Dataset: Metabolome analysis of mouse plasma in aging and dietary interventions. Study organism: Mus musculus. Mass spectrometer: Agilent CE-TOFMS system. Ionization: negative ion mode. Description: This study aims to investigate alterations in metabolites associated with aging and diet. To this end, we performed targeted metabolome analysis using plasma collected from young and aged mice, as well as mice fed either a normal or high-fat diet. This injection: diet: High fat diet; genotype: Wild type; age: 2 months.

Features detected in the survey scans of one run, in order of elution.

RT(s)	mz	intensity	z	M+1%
1039	120.173	8.1e3	-	-
1039	118.743	1.7e3	-	-
1040	60.112	9.0e3	-	-
1040	92.313	2.7e3	-	-
1040	61.499	1.8e3	-	-
1040	60.636	3.5e3	-	-
1040	194.983	1.6e3	-	-
1041	121.458	2.0e3	-	-
1041	75.983	1.6e3	-	-
1042	60.464	4.3e3	-	-
1042	191.020	1.5e3	-	-
1043	60.129	8.8e3	-	-
1043	60.881	2.6e3	-	-
1043	121.483	2.0e3	-	-
1043	92.554	1.6e3	-	-
1043	121.919	1.4e3	-	-
1044	61.317	2.2e3	-	-
1044	696.027	1.4e3	-	-
1044	106.025	1.8e3	-	-
1045	61.126	2.6e3	-	-
1045	150.048	1.4e3	-	-
1046	60.166	7.1e3	-	-
1046	60.963	2.5e3	-	-
1046	120.984	2.7e3	-	-
1046	118.654	1.9e3	-	-
1047	120.306	5.5e3	-	-
1047	60.328	5.1e3	-	-
1048	92.218	3.2e3	-	-
1048	61.231	2.3e3	-	-
1048	61.792	1.5e3	-	-
1048	61.765	1.4e3	-	-
1050	120.344	5.3e3	-	-
1050	121.984	1.4e3	-	-
1050	61.436	1.9e3	-	-
1052	119.949	7.4e3	-	-
1052	60.184	7.1e3	-	-
1052	60.256	6.2e3	-	-
1052	61.217	2.5e3	-	-
1052	62.028	2.5e3	-	-
1052	61.545	1.7e3	-	-
1052	121.675	1.7e3	-	-
1053	118.818	1.8e3	-	-
1053	194.983	1.8e3	-	-
1053	121.849	1.4e3	-	-
1054	60.206	7.0e3	-	-
1054	60.573	3.9e3	-	-
1054	92.336	2.7e3	-	-
1054	61.391	1.9e3	-	-
1054	59.896	8.5e3	-	-
1054	60.758	3.0e3	-	-
1054	134.044	2.6e3	-	-
1054	61.783	1.5e3	-	-
1054	61.851	1.4e3	-	-
1055	77.999	2.8e3	-	-
1055	120.907	2.8e3	-	-
1056	118.388	2.1e3	-	-
1056	118.160	2.1e3	-	-
1057	120.945	2.6e3	-	-
1058	92.341	2.4e3	-	-
1058	121.252	2.2e3	-	-
1059	58.811	4.3e3	-	-
1059	58.704	4.2e3	-	-
1059	58.656	3.9e3	-	-
1059	118.312	2.1e3	-	-
1059	89.027	1.6e3	-	-
1059	91.036	1.4e3	-	-
1060	137.047	1.9e3	-	-
1060	124.033	1.7e3	-	-
1061	118.933	1.8e3	-	-
1061	123.993	1.8e3	-	-
1061	106.025	1.8e3	-	-
1061	118.375	2.1e3	-	-
1061	62.094	1.4e3	-	-
1062	77.996	3.3e3	-	-
1062	75.983	1.8e3	-	-
1063	194.988	1.5e3	-	-
1063	121.906	1.4e3	-	-
1065	120.173	7.8e3	-	-
1065	58.892	4.1e3	-	-
1065	60.954	2.5e3	-	-
1066	92.190	3.7e3	-	-
1066	61.947	1.3e3	-	-
1067	134.047	2.3e3	-	-
1067	124.040	1.6e3	-	-
1067	120.657	3.5e3	-	-
1067	60.899	2.6e3	-	-
1067	61.230	2.5e3	-	-
1067	75.980	2.1e3	-	-
1067	194.984	1.6e3	-	-
1069	61.094	3.1e3	-	-
1069	118.248	2.2e3	-	-
1069	61.554	1.7e3	-	-
1069	152.063	1.6e3	-	-
1069	92.130	8.0e3	-	-
1069	58.971	4.6e3	-	-
1069	60.600	3.7e3	-	-
1069	94.018	3.7e3	-	-
1069	106.021	1.6e3	-	-
1070	58.802	4.2e3	-	-
1071	120.459	4.5e3	-	-
1071	96.973	1.7e3	-	-
1071	77.999	3.0e3	-	-
1071	92.458	1.8e3	-	-
1072	121.176	2.6e3	-	-
1072	121.387	2.0e3	-	-
1072	118.072	2.0e3	-	-
1072	118.463	2.0e3	-	-
1073	94.015	3.4e3	-	-
1073	61.281	2.2e3	-	-
1073	682.022	1.8e3	-	-
1073	61.550	1.8e3	-	-
1073	152.059	1.7e3	-	-
1073	60.256	5.7e3	-	-
1073	61.089	3.1e3	-	-
1073	61.199	2.3e3	-	-
1073	61.627	1.7e3	-	-
1073	58.453	1.4e3	-	-
1074	121.752	1.6e3	-	-
1075	92.234	3.3e3	-	-
1076	58.807	4.3e3	-	-
1076	61.472	1.8e3	-	-
1077	60.184	6.8e3	-	-
1077	118.097	2.1e3	-	-
1077	61.938	1.4e3	-	-
1078	60.699	3.3e3	-	-
1078	157.125	1.8e3	-	-
1078	89.026	1.5e3	-	-
1079	120.173	7.8e3	-	-
1079	59.954	7.7e3	-	-
1079	60.311	5.4e3	-	-
1079	60.727	3.2e3	-	-
1079	121.176	2.6e3	-	-
1079	61.190	2.3e3	-	-
1080	120.415	4.7e3	-	-
1080	682.020	1.9e3	-	-
1080	696.033	1.4e3	-	-
1081	92.403	2.1e3	-	-
1081	118.394	2.0e3	-	-
1081	120.446	4.5e3	-	-
1081	120.817	3.0e3	-	-
1081	61.208	2.2e3	-	-
1081	118.971	1.9e3	-	-
1082	92.481	1.7e3	-	-
1083	61.614	1.7e3	-	-
1083	61.719	1.6e3	-	-
1083	61.856	1.4e3	-	-
1084	106.025	1.7e3	-	-
1085	61.700	1.6e3	-	-
1086	92.229	3.2e3	-	-
1086	92.341	2.6e3	-	-
1086	121.887	1.5e3	-	-
1088	58.829	4.5e3	-	-
1088	60.772	3.0e3	-	-
1088	58.545	2.8e3	-	-
1088	122.047	2.6e3	-	-
1088	61.531	1.8e3	-	-
1089	62.027	2.6e3	-	-
1089	118.926	1.9e3	-	-
1089	121.617	1.7e3	-	-
1089	124.039	1.8e3	-	-
1089	61.760	1.5e3	-	-
1090	123.993	2.0e3	-	-
1090	194.983	1.7e3	-	-
1091	121.727	1.6e3	-	-
1091	60.419	4.4e3	-	-
1093	120.690	3.3e3	-	-
1093	75.980	2.1e3	-	-
1093	61.463	1.8e3	-	-
1093	62.089	1.4e3	-	-
1097	59.954	7.5e3	-	-
1097	58.678	4.0e3	-	-
1097	120.843	2.8e3	-	-
1097	61.331	2.1e3	-	-
1097	118.040	2.0e3	-	-
1097	150.047	1.3e3	-	-
1097	121.381	2.0e3	-	-
1097	118.970	1.9e3	-	-
1097	92.492	1.6e3	-	-
1098	117.934	1.5e3	-	-
1098	77.023	1.3e3	-	-
1099	120.747	3.2e3	-	-
1099	118.552	1.9e3	-	-
1099	118.615	1.8e3	-	-
1099	58.967	4.5e3	-	-
1099	118.641	1.9e3	-	-
1101	77.999	3.1e3	-	-
1101	118.426	2.0e3	-	-
1101	60.550	3.9e3	-	-
1101	92.425	1.9e3	-	-
1101	61.957	1.4e3	-	-
1101	122.151	1.3e3	-	-
1103	121.207	2.4e3	-	-
1103	121.431	2.1e3	-	-
1103	118.008	1.9e3	-	-
1103	59.891	8.7e3	-	-
1103	123.993	1.9e3	-	-
1104	120.434	4.6e3	-	-
1104	58.883	4.3e3	-	-
1104	121.978	1.4e3	-	-
1105	60.166	6.7e3	-	-
